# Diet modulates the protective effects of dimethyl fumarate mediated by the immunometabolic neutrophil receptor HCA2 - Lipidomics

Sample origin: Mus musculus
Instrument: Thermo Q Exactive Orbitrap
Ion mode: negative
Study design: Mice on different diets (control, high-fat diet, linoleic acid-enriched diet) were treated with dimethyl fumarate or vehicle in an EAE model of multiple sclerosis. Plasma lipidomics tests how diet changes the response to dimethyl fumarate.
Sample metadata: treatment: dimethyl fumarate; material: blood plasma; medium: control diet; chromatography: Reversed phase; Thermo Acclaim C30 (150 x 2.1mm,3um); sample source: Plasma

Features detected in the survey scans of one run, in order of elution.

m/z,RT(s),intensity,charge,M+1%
2568.6063,482,1.2e5,-,-
1937.0364,482,1.2e5,1,116
2006.0242,482,1.0e5,-,-
1125.5570,482,9.8e4,-,-
2016.0376,482,9.2e4,-,-
315.0413,482,9.0e4,-,-
1019.5098,485,6.0e5,1,61
1683.0648,485,5.6e5,1,84
1751.0535,485,4.4e5,1,78
1719.0688,485,4.2e5,1,48
752.5230,485,3.5e5,1,40
1087.4966,485,3.4e5,1,58
730.5485,485,2.9e5,-,-
1589.0648,485,2.3e5,-,-
1564.0576,485,1.9e5,-,-
1786.0690,485,1.7e5,1,70
830.4975,485,1.5e5,1,56
1887.0272,485,1.2e5,1,121
1855.0578,485,1.1e5,-,-
1112.5262,485,8.6e4,-,-
1725.0439,485,8.5e4,-,-
969.4938,488,7.3e5,1,48
762.5741,488,6.4e5,-,-
1098.5103,488,4.7e5,1,59
1037.4814,488,4.3e5,1,54
804.4805,488,3.4e5,-,-
1166.4984,488,2.6e5,1,57
1105.4682,488,2.6e5,1,51
1819.0394,488,2.5e5,1,98
872.4689,488,1.8e5,-,-
744.4982,488,1.2e5,-,-
736.4936,491,3.0e5,-,-
944.5641,491,1.9e5,1,46
926.5920,491,1.9e5,1,58
1234.4846,491,1.3e5,1,66
1602.0773,491,1.1e5,-,-
1694.0651,491,1.0e5,-,-
378.1533,491,9.4e4,-,-
1302.4736,491,7.6e4,-,-
1806.0377,491,6.4e4,-,-
995.5111,493,5.3e5,1,51
808.5147,493,4.6e5,1,53
804.5193,493,3.8e5,1,63
1063.4982,493,3.3e5,-,-
1542.8297,493,2.4e5,1,87
778.5400,493,1.2e5,-,-
732.4834,493,7.9e4,-,-
856.5334,497,6.0e5,-,-
860.5806,497,4.4e5,1,60
909.5514,497,3.3e5,1,52
902.5915,497,2.3e5,-,-
1681.0580,497,1.2e5,-,-
1089.4904,497,7.2e4,-,-
1221.7823,498,7.1e5,1,78
758.4986,498,6.9e5,1,46
806.4955,498,3.6e5,-,-
1594.1020,502,5.1e5,1,78
1674.1039,502,4.9e5,1,85
1632.1185,504,4.7e5,-,-
1620.1172,504,4.6e5,-,-
810.5670,504,3.5e5,-,-
712.4937,504,2.7e5,-,-
602.4827,507,7.8e5,-,-
2763.9486,507,6.4e5,-,-
791.4838,507,6.2e5,1,37
1634.1242,507,5.7e5,-,-
688.4928,507,4.9e5,1,51
2814.9391,507,4.9e5,-,-
2814.4429,507,4.8e5,-,-
867.5488,507,4.8e5,-,-
1670.1350,507,4.6e5,1,88
1636.1283,507,4.5e5,-,-
932.5648,507,3.9e5,1,60
2441.6846,507,3.3e5,-,-
737.5376,507,2.9e5,-,-
1646.0916,507,2.8e5,-,-
791.5856,507,2.4e5,-,-
273.6361,507,2.0e5,-,-
2439.6726,507,1.8e5,-,-
273.5246,507,1.8e5,-,-
262.0805,507,1.6e5,-,-
1570.1108,507,1.2e5,-,-
766.5059,507,1.1e5,-,-
2762.4508,509,3.9e5,1,135
2494.6498,509,3.7e5,1,123
2323.6714,509,3.7e5,1,122
780.5190,509,2.9e5,-,-
262.1923,509,2.3e5,-,-
1665.0933,509,2.1e5,1,120
764.5560,509,1.8e5,-,-
262.3035,509,1.6e5,-,-
834.5651,509,1.1e5,-,-
760.5589,511,5.8e5,-,-
820.5730,511,4.2e5,1,37
1531.1283,511,1.8e5,-,-
2487.6839,513,6.9e5,1,173
2384.6907,513,6.1e5,1,148
1689.0992,513,5.7e5,1,102
690.5078,513,5.3e5,1,38
890.5930,513,4.8e5,1,70
2454.6723,513,4.5e5,1,44
2555.6715,513,3.5e5,-,-
745.5037,513,3.5e5,-,-
2452.6683,513,3.4e5,-,-
2558.6809,513,2.6e5,-,-
1819.1077,517,4.9e5,1,56
2514.6997,517,4.0e5,-,-
1648.1327,517,3.9e5,1,54
920.6043,517,2.5e5,-,-
2521.6510,517,2.1e5,1,99
1012.5510,520,7.1e5,-,-
361.1630,520,4.0e5,-,-
659.5135,523,6.5e5,-,-
1598.0976,530,5.6e5,1,82
2414.6812,530,5.5e5,-,-
830.4965,530,4.8e5,-,-
2440.6785,530,4.0e5,-,-
1529.1295,530,3.7e5,-,-
810.5665,530,3.2e5,-,-
1622.1374,533,6.2e5,1,118
265.6367,533,5.3e5,-,-
825.9324,533,4.9e5,1,54
265.7481,533,4.4e5,-,-
303.2325,533,3.5e5,-,-
908.5640,533,3.3e5,1,70
1625.1220,533,2.9e5,-,-
2379.6585,533,2.3e5,-,-
1590.0962,537,4.3e5,-,-
2331.6846,537,3.6e5,-,-
1653.1132,540,7.9e5,-,-
2410.6631,544,6.8e5,-,-
2436.6763,544,4.1e5,-,-
1534.1005,544,4.0e5,-,-
257.5254,547,7.8e5,-,-
1507.1439,547,7.5e5,-,-
279.2326,547,6.0e5,-,-
1550.0909,547,5.5e5,1,83
2332.6868,547,4.8e5,1,77
1604.1420,547,4.7e5,-,-
257.6289,547,3.3e5,-,-
1509.1531,547,3.0e5,-,-
2308.6443,547,2.4e5,-,-
689.5596,550,7.3e5,1,52
734.5141,550,2.7e5,-,-
819.5490,554,6.9e5,1,58
293.1757,554,4.9e5,-,-
1667.1092,554,3.6e5,1,100
2453.6432,554,2.1e5,1,172
260.4145,554,1.4e5,-,-
1696.0951,557,4.6e5,1,107
2279.6350,557,4.0e5,1,90
2395.7048,557,3.9e5,1,118
1663.1713,557,2.1e5,-,-
554.5153,561,7.0e5,1,50
600.5208,561,6.9e5,-,-
2437.6885,561,6.4e5,1,116
361.1633,561,6.2e5,-,-
872.6022,561,5.2e5,1,76
828.6422,561,4.7e5,-,-
818.5449,561,3.7e5,-,-
2464.7104,561,3.0e5,-,-
2479.6732,561,2.3e5,1,195
845.5663,561,2.3e5,-,-
2508.6832,561,1.5e5,-,-
1748.1275,564,4.7e5,-,-
1032.5392,564,4.3e5,-,-
860.5815,564,3.9e5,1,53
1790.0985,564,3.2e5,1,115
825.6134,564,2.9e5,-,-
2505.6713,564,2.5e5,1,158
946.5808,564,1.2e5,-,-
848.5060,568,4.5e5,-,-
1006.5237,568,4.3e5,-,-
701.5600,568,3.3e5,-,-
405.1893,568,1.2e5,-,-
1649.1671,571,7.5e5,1,86
1717.1534,571,3.0e5,1,116
1605.1816,574,7.8e5,1,97
797.6672,574,5.2e5,-,-
841.6323,574,3.9e5,-,-
2426.6782,574,1.8e5,-,-
776.5630,576,5.3e5,-,-
2458.7269,576,5.0e5,1,121
1677.1240,576,4.8e5,-,-
2529.6760,576,4.7e5,1,98
2489.7106,576,4.2e5,1,100
2445.7230,576,4.2e5,1,93
2397.7117,576,3.8e5,-,-
1761.1141,576,3.0e5,1,102
2428.6859,576,2.6e5,-,-
1015.5079,576,2.1e5,-,-
2465.6954,576,2.1e5,-,-
2617.6680,576,1.8e5,-,-
2519.6778,576,1.7e5,1,171
2502.7105,576,1.7e5,-,-
2573.6513,576,1.5e5,-,-
2496.6727,576,1.5e5,-,-
911.5634,580,7.7e5,1,61
1862.0723,580,7.0e5,1,91
2659.6444,580,5.9e5,1,95
2577.6552,580,5.4e5,1,178
985.4710,580,5.2e5,-,-
2552.6531,580,3.9e5,1,56
1704.1478,580,3.7e5,1,94
2682.6391,580,3.6e5,-,-
2452.6858,580,3.6e5,1,138
2614.6659,580,3.3e5,1,95
967.5524,580,3.0e5,-,-
2680.6314,580,2.9e5,-,-
2478.6950,580,2.9e5,-,-
2476.6922,580,2.7e5,-,-
2522.6725,580,2.6e5,-,-
2538.6564,580,2.5e5,-,-
2619.6415,580,2.5e5,-,-
2590.6694,580,2.3e5,1,85
2602.6522,580,2.3e5,1,158
2565.6594,580,2.1e5,-,-
2704.6073,580,1.7e5,-,-
789.5755,580,1.7e5,-,-
343.9948,584,5.5e5,-,-
2646.6431,584,3.2e5,1,68
921.5667,584,3.0e5,-,-
730.5417,584,2.7e5,-,-
2562.6586,584,1.7e5,1,115
756.5194,588,6.3e5,1,42
1089.5143,588,5.8e5,1,61
899.5662,588,5.5e5,-,-
776.5241,588,3.7e5,-,-
795.5737,588,3.6e5,-,-
751.5491,588,3.3e5,-,-
1805.1013,588,3.1e5,1,136
1764.1288,588,2.9e5,-,-
832.5492,588,2.4e5,1,55
988.5529,588,1.7e5,-,-
2509.6572,588,1.0e5,-,-
964.5528,590,6.0e5,-,-
1749.1175,590,5.4e5,1,81
840.5182,590,4.5e5,1,57
878.5538,590,3.0e5,-,-
1683.1487,590,2.8e5,-,-
1625.1614,590,2.5e5,-,-
1770.0878,590,2.4e5,-,-
1692.1535,590,1.4e5,-,-
908.5060,590,1.4e5,-,-
2657.6332,590,1.3e5,-,-
2566.6562,590,1.3e5,-,-
1818.1158,590,9.4e4,-,-
791.6083,594,6.8e5,1,52
919.6176,594,5.7e5,1,52
1646.1312,594,4.3e5,-,-
808.5512,594,4.0e5,1,56
1724.1121,594,3.4e5,1,144
1657.1346,594,3.4e5,1,93
1674.0854,594,2.9e5,-,-
1697.0755,594,2.8e5,1,83
1713.1116,594,2.6e5,-,-
1620.1142,594,2.5e5,1,51
1781.1024,594,1.7e5,-,-
1617.0805,594,1.5e5,-,-
1793.1102,594,1.5e5,-,-
1760.1402,594,1.3e5,-,-
946.5352,594,1.2e5,-,-
1849.0848,594,1.1e5,-,-
904.5693,594,1.0e5,-,-
315.0416,594,8.7e4,-,-
867.5972,597,5.3e5,1,37
1065.5139,597,4.7e5,1,55
976.5519,597,4.6e5,1,55
1594.0982,597,3.0e5,1,74
723.4956,597,2.6e5,-,-
1044.5397,597,2.1e5,-,-
987.6049,597,2.1e5,-,-
1695.0603,597,2.0e5,-,-
818.5402,597,1.9e5,-,-
1628.0921,597,1.4e5,-,-
1112.5270,597,1.2e5,-,-
1687.0943,597,8.0e4,-,-
708.5475,600,4.5e5,-,-
968.4876,600,4.2e5,-,-
868.5354,600,4.0e5,1,46
1032.5395,600,3.1e5,1,59
1036.4751,600,2.4e5,-,-
888.6143,600,2.1e5,1,67
1100.5265,600,1.7e5,1,49
858.5266,600,1.4e5,-,-
918.5466,600,1.1e5,-,-
1069.5564,600,7.9e4,-,-
916.5339,604,3.4e5,-,-
884.5057,604,3.1e5,-,-
938.5352,604,2.4e5,1,54
1006.5234,604,1.5e5,-,-
1074.5123,604,8.3e4,-,-
895.5532,604,7.8e4,-,-
1016.5431,607,4.9e5,1,53
726.5466,607,2.7e5,-,-
948.5561,610,7.9e5,1,53
881.5731,610,7.5e5,1,32
1020.5393,610,5.0e5,-,-
762.5668,610,4.9e5,1,51
790.5398,610,4.3e5,1,53
1588.1616,610,4.1e5,-,-
1652.1627,610,2.8e5,-,-
1656.1489,610,2.7e5,-,-
1088.5261,610,2.7e5,-,-
1679.1787,610,2.5e5,-,-
876.5000,610,2.5e5,-,-
1600.1604,610,2.0e5,-,-
826.5981,610,1.9e5,-,-
1596.1593,610,1.7e5,1,109
1156.5149,610,1.5e5,-,-
672.4986,610,1.2e5,-,-
1059.5585,610,1.2e5,-,-
1717.1659,610,1.1e5,-,-
944.4844,610,9.7e4,-,-
1034.5523,610,9.1e4,-,-
922.5802,613,7.8e5,1,56
974.5727,613,6.2e5,-,-
808.5120,613,4.8e5,1,46
1516.1108,613,4.5e5,1,89
990.5679,613,3.5e5,1,47
767.5435,613,3.0e5,-,-
1042.5607,613,2.6e5,-,-
910.5764,613,2.2e5,-,-
1746.1601,613,1.9e5,1,105
1626.1689,613,1.5e5,-,-
1692.1743,613,1.2e5,-,-
1814.1433,613,1.2e5,-,-
978.5650,613,1.1e5,-,-
1602.0940,613,7.8e4,-,-
293.1758,617,5.0e5,-,-
1558.1094,617,4.3e5,-,-
808.5492,617,4.3e5,-,-
1718.1697,617,2.8e5,1,109
1521.1171,617,1.9e5,-,-
1650.1824,621,6.5e5,1,85
1917.1443,621,5.8e5,-,-
895.5802,621,4.9e5,-,-
678.3794,621,4.5e5,-,-
1662.1655,621,3.6e5,-,-
1674.1933,621,3.6e5,1,45
1646.1682,621,3.5e5,-,-
1648.1831,621,2.7e5,-,-
1637.1547,621,2.5e5,-,-
2514.7257,624,7.4e5,1,85
922.6181,624,7.2e5,1,72
868.5651,624,7.0e5,1,52
800.5459,624,5.1e5,-,-
1721.1582,624,4.7e5,1,115
1622.1735,624,4.6e5,1,79
1677.1807,624,4.1e5,1,115
1689.1901,624,4.1e5,-,-
960.5943,624,3.5e5,1,70
438.0979,624,2.4e5,-,-
877.6471,624,2.3e5,-,-
1704.1476,624,2.2e5,-,-
1817.1151,624,1.9e5,-,-
1691.1694,624,1.8e5,-,-
907.6258,624,1.5e5,-,-
536.5049,627,7.2e5,-,-
792.5771,627,6.8e5,-,-
1749.1286,627,6.6e5,1,53
728.5604,627,6.5e5,1,46
773.5350,627,5.6e5,-,-
914.5359,627,5.3e5,-,-
2345.7007,627,5.3e5,1,109
911.5668,627,5.2e5,1,57
955.5546,627,3.1e5,-,-
2413.6959,627,2.8e5,-,-
1621.1260,627,2.7e5,-,-
2415.6964,627,2.5e5,-,-
1577.1535,627,2.0e5,-,-
1572.1527,627,1.2e5,-,-
2315.6885,627,1.1e5,-,-
2422.7376,627,1.0e5,-,-
2454.6959,627,9.0e4,-,-
815.6001,631,7.6e5,-,-
2372.7255,631,6.8e5,1,82
892.5362,631,5.2e5,-,-
2472.7457,631,3.5e5,-,-
1774.1423,631,3.5e5,1,115
2441.7194,631,3.1e5,-,-
1559.1095,631,2.5e5,-,-
1843.1353,631,1.3e5,-,-
1584.1219,635,7.4e5,1,71
2397.7327,635,6.2e5,1,143
728.5243,635,6.1e5,-,-
2365.6928,635,5.1e5,1,124
1674.1099,635,4.1e5,-,-
2465.7192,635,4.0e5,1,111
2434.6859,635,3.3e5,-,-
1578.1604,635,3.2e5,1,90
1548.1578,635,2.5e5,1,94
2534.7164,635,2.1e5,-,-
1562.1323,635,1.9e5,1,124
2436.7076,635,1.4e5,-,-
1599.1641,635,1.1e5,-,-
766.5405,638,7.3e5,1,54
745.5038,638,6.2e5,1,35
821.5655,638,5.2e5,-,-
886.5810,638,4.0e5,-,-
